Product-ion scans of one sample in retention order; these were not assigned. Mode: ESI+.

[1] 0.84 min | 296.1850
- 51.0509=57
- 57.0138=53
- 85.0872=64
- 164.0932=142
- 236.1644=110
- 249.2955=82
- 296.1860=1000

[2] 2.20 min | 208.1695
- 81.0700=76
- 83.0492=123
- 84.9597=166
- 105.0697=110
- 131.0861=80
- 133.1010=89
- 135.0802=77
- 145.1024=114
- 149.0594=254
- 149.0964=117
- 150.1273=199
- 163.1120=75
- 164.1430=151
- 173.0956=76
- 190.0491=112
- 202.2107=73
- 208.1692=1000

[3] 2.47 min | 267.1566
- 55.0547=34
- 84.0803=42
- 100.0756=87
- 105.9467=43
- 109.8637=46
- 150.8724=46
- 236.8650=44
- 267.1562=1000

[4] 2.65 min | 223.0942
- 61.9744=54
- 81.0699=171
- 83.0493=70
- 84.0808=83
- 93.0702=57
- 95.0488=74
- 95.0857=138
- 107.0848=110
- 121.1011=105
- 163.1106=77
- 177.1264=76
- 186.1502=60
- 223.0940=1000

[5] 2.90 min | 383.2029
- 53.9247=41
- 56.9224=40
- 84.0807=57
- 243.0504=102
- 383.2031=1000

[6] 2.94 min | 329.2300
- 84.0806=67
- 100.0755=52
- 129.0657=51
- 144.1008=50
- 150.1228=52
- 154.0861=53
- 267.1337=64
- 294.2421=94
- 311.1593=136
- 312.2520=72
- 329.2296=1000

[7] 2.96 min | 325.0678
- 81.0702=661
- 84.0810=781
- 93.0699=674
- 95.0494=677
- 95.0856=565
- 108.0822=457
- 120.0807=443
- 121.1009=544
- 123.0802=452
- 125.0956=640
- 126.0908=700
- 144.1015=683
- 151.0750=442
- 207.1366=524
- 289.1804=598
- 306.2060=783
- 325.0687=1000

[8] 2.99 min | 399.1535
- 210.1470=52
- 228.0624=244
- 259.0812=932
- 281.3135=57
- 399.1534=1000

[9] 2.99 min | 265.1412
- 55.0547=34
- 93.0697=44
- 147.1166=37
- 149.0956=50
- 159.9843=34
- 247.1315=63
- 265.1410=1000

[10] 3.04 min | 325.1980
- 81.0697=454
- 83.0492=714
- 84.0807=686
- 93.0698=868
- 95.0488=572
- 95.0853=424
- 109.0648=1000
- 109.1010=466
- 119.0851=534
- 123.0803=556
- 124.0754=835
- 131.0851=507
- 133.1005=544
- 135.1176=448
- 140.0697=500
- 146.0596=988
- 148.0759=833
- 228.1835=462
- 228.7505=469
- 303.1334=540
- 307.1978=920
- 308.1494=592

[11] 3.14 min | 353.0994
- 70.0652=60
- 84.0807=59
- 103.9664=46
- 130.0864=68
- 157.9515=42
- 159.0915=50
- 195.1125=92
- 353.1000=1000

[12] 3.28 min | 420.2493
- 82.9433=70
- 84.0807=67
- 108.0809=90
- 150.0911=88
- 168.1021=242
- 259.1450=101
- 277.1542=176
- 295.1657=158
- 420.2489=1000

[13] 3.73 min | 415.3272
- 70.0653=48
- 72.0811=81
- 74.9583=38
- 81.0701=44
- 84.0898=44
- 132.0654=87
- 174.8051=44
- 193.0835=51
- 206.2010=41
- 296.1873=44
- 328.2465=117
- 347.0036=47
- 347.2545=46
- 389.4046=44
- 415.3271=1000

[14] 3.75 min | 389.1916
- 84.0807=65
- 95.0852=65
- 168.1903=67
- 389.1907=1000

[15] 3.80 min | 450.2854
- 60.9778=46
- 84.0805=108
- 110.0712=56
- 133.0641=51
- 139.1774=44
- 231.9606=46
- 332.2211=88
- 350.2330=95
- 392.7142=51
- 450.2883=1000

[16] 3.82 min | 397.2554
- 55.0546=33
- 70.0656=31
- 71.9874=26
- 84.0807=35
- 93.0632=30
- 123.0411=39
- 209.0788=76
- 233.1537=34
- 296.8645=34
- 397.2582=1000

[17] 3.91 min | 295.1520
- 67.0546=90
- 69.0700=114
- 81.0700=180
- 91.0543=87
- 93.0701=130
- 95.0855=121
- 99.0808=70
- 105.0702=79
- 107.0854=72
- 109.1009=77
- 121.1015=114
- 133.1009=69
- 135.0808=72
- 135.1160=77
- 144.0803=159
- 147.1166=80
- 160.0761=77
- 237.1096=105
- 267.1021=120
- 276.2044=141
- 277.1797=102
- 295.1516=1000

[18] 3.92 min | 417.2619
- 53.0744=36
- 93.0703=48
- 98.9372=52
- 104.0705=62
- 132.0655=142
- 186.2107=52
- 233.1145=55
- 417.2643=1000

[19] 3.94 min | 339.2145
- 58.9901=41
- 69.0339=70
- 81.0703=79
- 93.0701=75
- 95.0854=93
- 107.1380=47
- 113.0594=129
- 121.1015=64
- 137.0586=47
- 161.1325=55
- 209.0762=51
- 212.8832=46
- 238.1781=52
- 269.7082=57
- 300.9731=52
- 339.2137=1000

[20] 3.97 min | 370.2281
- 63.9937=84
- 84.0810=127
- 101.0594=104
- 105.9333=106
- 163.1124=120
- 211.1321=102
- 370.2263=1000

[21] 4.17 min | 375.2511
- 66.9464=46
- 75.9746=48
- 81.0700=56
- 93.0700=57
- 109.1014=72
- 119.0859=57
- 145.1010=60
- 152.0432=52
- 155.0387=53
- 190.0836=88
- 209.8897=50
- 221.0917=50
- 375.2527=1000

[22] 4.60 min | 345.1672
- 60.0856=54
- 81.0702=70
- 93.0700=81
- 95.0854=124
- 102.1353=70
- 109.1014=68
- 123.0415=90
- 137.0572=75
- 197.0784=111
- 226.0062=73
- 277.1445=81
- 325.1589=211
- 327.1536=104
- 345.1641=1000

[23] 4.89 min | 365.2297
- 95.0854=71
- 199.0277=56
- 365.2294=1000

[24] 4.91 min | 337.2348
- 81.0701=76
- 162.0455=65
- 208.9672=61
- 337.2347=1000

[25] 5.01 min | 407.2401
- 79.0545=78
- 95.0853=138
- 105.0695=95
- 107.0489=76
- 107.0855=165
- 123.8475=75
- 133.1006=116
- 135.1167=73
- 140.8778=67
- 145.1014=123
- 159.1163=113
- 407.2401=1000

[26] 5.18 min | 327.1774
- 67.0543=63
- 69.0702=98
- 81.0700=238
- 83.0857=68
- 95.0854=128
- 98.9839=147
- 107.1085=73
- 109.0646=95
- 123.0419=96
- 135.1162=73
- 137.0576=95
- 168.9988=66
- 291.1200=74
- 327.1772=1000

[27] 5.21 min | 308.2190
- 50.0439=38
- 69.0700=67
- 79.0542=44
- 81.0699=136
- 95.0853=103
- 107.0853=76
- 109.1014=58
- 233.2883=50
- 255.9123=48
- 291.1964=60
- 308.2195=1000

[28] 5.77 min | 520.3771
- 147.1664=68
- 491.0232=77
- 502.3687=111
- 520.3783=1000

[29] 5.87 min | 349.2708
- 116.1541=51
- 196.0308=44
- 246.7644=50
- 267.2075=53
- 349.2703=1000

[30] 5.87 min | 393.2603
- 69.0699=58
- 81.0696=55
- 95.0855=103
- 112.0757=145
- 133.1015=70
- 145.1008=54
- 264.3260=58
- 393.2626=1000

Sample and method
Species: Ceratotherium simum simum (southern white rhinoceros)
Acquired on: Q Exactive
Preparation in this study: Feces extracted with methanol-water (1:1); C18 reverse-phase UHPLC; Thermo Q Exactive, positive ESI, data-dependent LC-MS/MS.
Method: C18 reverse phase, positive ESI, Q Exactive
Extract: methanol-water (1:1)
Material: feces
Health: healthy
Sex: female
Study: SD Zoo - Rhino fecal samples 2019
Tags: Rhino, fecal
